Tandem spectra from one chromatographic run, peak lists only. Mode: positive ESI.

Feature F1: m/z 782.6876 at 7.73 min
252.2677 (9), 264.2686 (44), 282.2796 (5), 338.3421 (2), 356.3522 (6), 590.5868 (18), 602.5865 (100), 604.6023 (23), 620.5977 (42), 641.5868 (29), 780.1445 (3)

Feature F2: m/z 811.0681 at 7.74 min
184.0736 (19), 252.2728 (7), 253.2699 (6), 264.2646 (23), 265.2747 (20), 266.2783 (10), 282.2862 (6), 284.2915 (6), 590.5753 (4), 590.6102 (4), 602.5853 (23), 604.5898 (6), 604.6221 (4), 612.6133 (8), 617.5964 (10), 618.6110 (3), 618.6263 (4), 620.5734 (4), 620.5975 (6), 627.5817 (27), 628.6213 (9), 629.5825 (5), 629.6111 (13), 630.6138 (100), 631.5912 (4), 631.6423 (14), 632.6228 (16), 633.6290 (5), 647.5992 (4), 647.6163 (5), 648.6263 (93), 649.6365 (25), 751.5768 (31), 752.5172 (3), 782.6528 (7), 809.0397 (3)

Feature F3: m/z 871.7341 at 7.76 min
184.0734 (16), 813.6849 (100), 871.7350 (18)

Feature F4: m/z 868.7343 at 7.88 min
59.0633 (4), 264.2692 (4), 612.6069 (4), 630.6197 (16), 648.6257 (3), 792.6737 (37), 810.6823 (11), 865.9634 (1), 868.7354 (100)

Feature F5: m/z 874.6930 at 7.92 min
184.0733 (5), 689.6423 (100), 816.6492 (50)

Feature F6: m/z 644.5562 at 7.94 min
117.0668 (2), 129.0666 (4), 131.0898 (3), 133.1021 (4), 157.1033 (4), 161.1267 (4), 171.1163 (2), 173.1315 (4), 183.1171 (3), 187.1136 (3), 197.1334 (3), 201.1675 (3), 213.1535 (4), 215.1721 (5), 223.1481 (3), 227.1812 (4), 229.1580 (3), 237.1704 (2), 255.1693 (2), 269.2221 (2), 283.2349 (3), 293.2254 (22), 311.2354 (43), 329.2528 (6), 361.2772 (6), 385.2745 (42), 387.2862 (4), 459.2690 (3), 515.3492 (4), 545.4587 (3), 577.5103 (3), 609.5262 (51), 626.6102 (8), 627.4848 (10), 627.5334 (100), 627.5673 (6)

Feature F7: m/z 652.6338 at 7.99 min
59.0623 (4), 252.2674 (6), 264.2685 (22), 282.2773 (4), 353.2676 (3), 355.2819 (6), 379.2827 (5), 381.2971 (20), 407.3194 (4), 409.3389 (2), 547.4717 (14), 575.5070 (4), 604.6033 (8), 616.6003 (28), 634.6156 (100), 652.6318 (75)

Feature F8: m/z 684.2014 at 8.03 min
73.0470 (1), 147.0654 (2), 207.0317 (2), 221.0843 (4), 266.9979 (2), 281.0529 (3), 295.1025 (1), 324.9847 (1), 341.0171 (19), 355.0683 (12), 400.9883 (2), 415.0401 (1), 429.0891 (28), 445.1310 (1), 489.0676 (1), 563.0673 (1), 651.1514 (1), 666.6388 (1), 667.4684 (1), 684.2036 (100)

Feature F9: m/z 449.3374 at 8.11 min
59.0631 (60), 59.0880 (1), 140.1411 (2), 368.3382 (2), 449.3409 (100)

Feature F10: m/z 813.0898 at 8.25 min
184.0733 (17), 252.2696 (4), 253.2747 (3), 264.2678 (34), 265.2708 (25), 266.2749 (9), 282.2804 (5), 283.2836 (3), 354.4102 (2), 368.3878 (3), 614.6224 (6), 615.6255 (2), 620.6272 (8), 630.5984 (3), 630.6197 (8), 631.6232 (17), 632.6288 (100), 633.6373 (12), 634.6404 (11), 648.6487 (2), 649.6135 (3), 649.6422 (3), 650.6366 (66), 651.6491 (5), 794.6863 (38), 795.6918 (9), 810.0927 (3), 810.6893 (3)

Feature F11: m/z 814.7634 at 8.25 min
184.0731 (100), 185.0739 (6), 264.2685 (4), 265.2710 (2), 424.4868 (66), 616.6072 (6), 632.6316 (3), 633.6377 (4), 634.6292 (24), 652.6535 (13), 673.6138 (11), 796.6824 (36), 797.6857 (3)

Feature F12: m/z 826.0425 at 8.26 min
184.0825 (4), 262.2473 (9), 262.2618 (3), 263.2567 (10), 265.2732 (3), 276.2581 (2), 614.6418 (3), 627.6203 (14), 627.6552 (4), 629.6602 (3), 642.5986 (9), 645.6387 (50), 646.6538 (5), 646.6783 (4), 663.6279 (5), 663.6514 (5), 664.6660 (26), 766.5883 (16), 766.6219 (2), 797.6872 (11), 807.6941 (100), 808.6495 (2), 815.6975 (31), 816.6807 (5)

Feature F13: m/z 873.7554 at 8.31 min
184.0731 (17), 354.4094 (2), 688.6295 (15), 797.6953 (7), 815.7005 (100), 873.7502 (72)

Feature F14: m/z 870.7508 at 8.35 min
59.0633 (10), 124.9998 (3), 184.0729 (85), 264.2688 (11), 614.6238 (11), 632.6334 (44), 650.6438 (7), 794.6864 (100), 812.6976 (30), 867.9216 (12)

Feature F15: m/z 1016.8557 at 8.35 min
354.4096 (94), 508.5455 (17), 509.5481 (17), 1016.8560 (100)

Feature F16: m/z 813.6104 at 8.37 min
252.2679 (2), 264.2677 (14), 265.2712 (11), 282.2791 (3), 283.2821 (2), 603.6284 (4), 614.6238 (5), 615.6270 (21), 617.6416 (4), 632.6343 (15), 633.6364 (51), 650.6439 (2), 651.6479 (11), 794.6876 (3), 795.6885 (100)

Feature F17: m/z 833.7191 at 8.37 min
184.0747 (2), 385.3844 (2), 632.6371 (2), 633.6384 (3), 634.6410 (2), 650.6421 (2), 651.6493 (14), 652.6521 (18), 653.6515 (38), 668.6450 (2), 669.6562 (22), 670.6558 (33), 671.6626 (71), 795.7049 (2), 815.7289 (2), 833.7095 (100)

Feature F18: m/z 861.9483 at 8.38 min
354.4091 (100), 508.5489 (3), 676.6366 (5), 826.7018 (4), 844.7128 (4), 861.9458 (31)

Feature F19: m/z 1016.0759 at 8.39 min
352.3971 (3), 354.4076 (32), 508.5469 (100), 588.5477 (3), 870.6855 (3)

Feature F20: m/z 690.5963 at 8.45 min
171.1129 (1), 177.1580 (1), 203.1799 (2), 287.2735 (1), 297.2598 (4), 315.2695 (10), 341.3043 (32), 369.3448 (1), 389.3058 (20), 575.5010 (5), 655.5674 (28), 670.6159 (2), 672.6328 (2), 673.5731 (45), 690.6044 (100)

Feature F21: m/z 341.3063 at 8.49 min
55.0627 (1), 57.0717 (3), 81.0717 (1), 95.0849 (4), 151.0524 (1), 152.0591 (5), 165.0751 (2), 179.1736 (1), 182.0740 (3), 215.0356 (1), 229.0341 (1), 229.0500 (7), 281.0420 (1), 301.1382 (1), 341.3050 (100)

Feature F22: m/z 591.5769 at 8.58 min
59.0627 (3), 177.1136 (2), 292.2502 (3), 321.3109 (2), 354.4062 (34), 438.5015 (3), 438.5237 (10), 573.5651 (2), 573.5867 (6), 573.6098 (3), 574.3859 (2), 574.4092 (7), 591.5760 (100)

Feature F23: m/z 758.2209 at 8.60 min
147.0632 (3), 184.0758 (9), 207.0332 (2), 221.0829 (2), 221.0970 (1), 267.0024 (1), 281.0514 (15), 295.0942 (1), 326.9592 (1), 326.9781 (1), 339.2720 (1), 339.2903 (2), 339.2994 (1), 341.0190 (10), 355.0711 (6), 367.3175 (6), 368.4253 (2), 369.1345 (1), 369.3387 (3), 390.2814 (3), 392.2883 (1), 392.3040 (1), 395.3495 (1), 401.0009 (2), 415.0339 (6), 420.3270 (4), 429.0750 (3), 429.0928 (7), 475.0186 (1), 503.1130 (16), 522.5615 (1), 617.5833 (3), 617.6151 (1), 756.1796 (1), 758.2205 (100)

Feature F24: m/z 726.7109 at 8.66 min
59.0625 (5), 264.2678 (1), 308.2937 (32), 337.2705 (1), 339.2924 (5), 354.4022 (1), 388.2561 (2), 388.2856 (1), 585.5401 (3), 611.5606 (1), 620.5991 (1), 620.6396 (1), 628.5466 (2), 639.6512 (1), 649.6495 (3), 666.4874 (2), 667.4880 (1), 668.6580 (3), 685.4378 (16), 685.4714 (2), 709.5189 (1), 709.5778 (3), 726.7070 (100)

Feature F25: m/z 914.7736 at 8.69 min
59.0627 (1), 184.0737 (1), 264.2655 (1), 354.4139 (1), 523.5952 (1), 524.5756 (5), 618.6242 (1), 636.6434 (1), 646.6593 (1), 658.6666 (2), 676.6577 (4), 773.6835 (1), 773.7221 (1), 794.6799 (1), 811.5624 (1), 827.5291 (1), 827.5757 (3), 838.6692 (1), 838.7127 (3), 838.7435 (2), 854.5945 (6), 854.6473 (1), 854.7125 (1), 855.6443 (1), 856.6801 (1), 856.7040 (4), 856.7363 (1), 856.7628 (1), 879.7329 (1), 880.6793 (1), 911.8272 (1), 914.7747 (100)

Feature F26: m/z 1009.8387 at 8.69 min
305.2818 (3), 306.2758 (7), 308.2919 (70), 310.3024 (4), 310.3140 (3), 585.5379 (4), 587.5380 (40), 589.5439 (4), 604.5598 (2), 613.5361 (2), 726.5322 (8), 726.5573 (5), 922.7450 (3), 949.6885 (3), 992.8042 (100), 1009.8419 (13)

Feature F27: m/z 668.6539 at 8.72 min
132.1360 (1), 264.2654 (2), 282.2790 (3), 300.2938 (2), 341.3001 (1), 342.3024 (2), 354.4237 (1), 355.4261 (2), 356.4208 (2), 367.2791 (3), 368.3650 (1), 369.3043 (1), 383.3991 (1), 395.3020 (1), 554.4849 (2), 592.5422 (1), 608.4747 (1), 610.5616 (12), 610.6219 (2), 632.6078 (2), 632.6562 (1), 633.5647 (6), 633.6270 (4), 650.5898 (1), 650.6464 (39), 650.6957 (2), 668.6492 (100)

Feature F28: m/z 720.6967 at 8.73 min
59.0634 (3), 184.0717 (10), 265.2581 (5), 339.2884 (4), 341.2972 (6), 342.3046 (2), 343.3064 (8), 354.4179 (2), 418.3413 (4), 421.2769 (3), 421.3306 (23), 421.3627 (2), 423.3453 (24), 449.3710 (4), 465.3844 (4), 547.4759 (2), 579.5294 (27), 601.4797 (3), 601.5245 (22), 605.5532 (100), 662.6810 (47), 674.7031 (2), 685.5945 (5), 685.6183 (4), 702.6739 (4), 703.4651 (5), 703.5173 (7), 703.6031 (16), 703.6352 (5), 720.6973 (78)

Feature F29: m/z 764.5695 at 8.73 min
59.0636 (1), 102.1266 (12), 184.0712 (2), 354.4083 (1), 438.4949 (1), 579.5247 (3), 579.5499 (2), 605.5675 (1), 607.3884 (1), 623.5040 (2), 662.6806 (1), 663.4535 (1), 663.6198 (1), 680.6481 (1), 687.4182 (1), 705.4983 (1), 706.5442 (1), 764.5787 (100)

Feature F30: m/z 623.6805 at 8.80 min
88.1132 (14), 536.5766 (100), 623.6818 (28)

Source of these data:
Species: Mus musculus
Treatment: control diet
Material: dorsal root ganglia
Time: 24 weeks of age
Strain: C57BL/6
Data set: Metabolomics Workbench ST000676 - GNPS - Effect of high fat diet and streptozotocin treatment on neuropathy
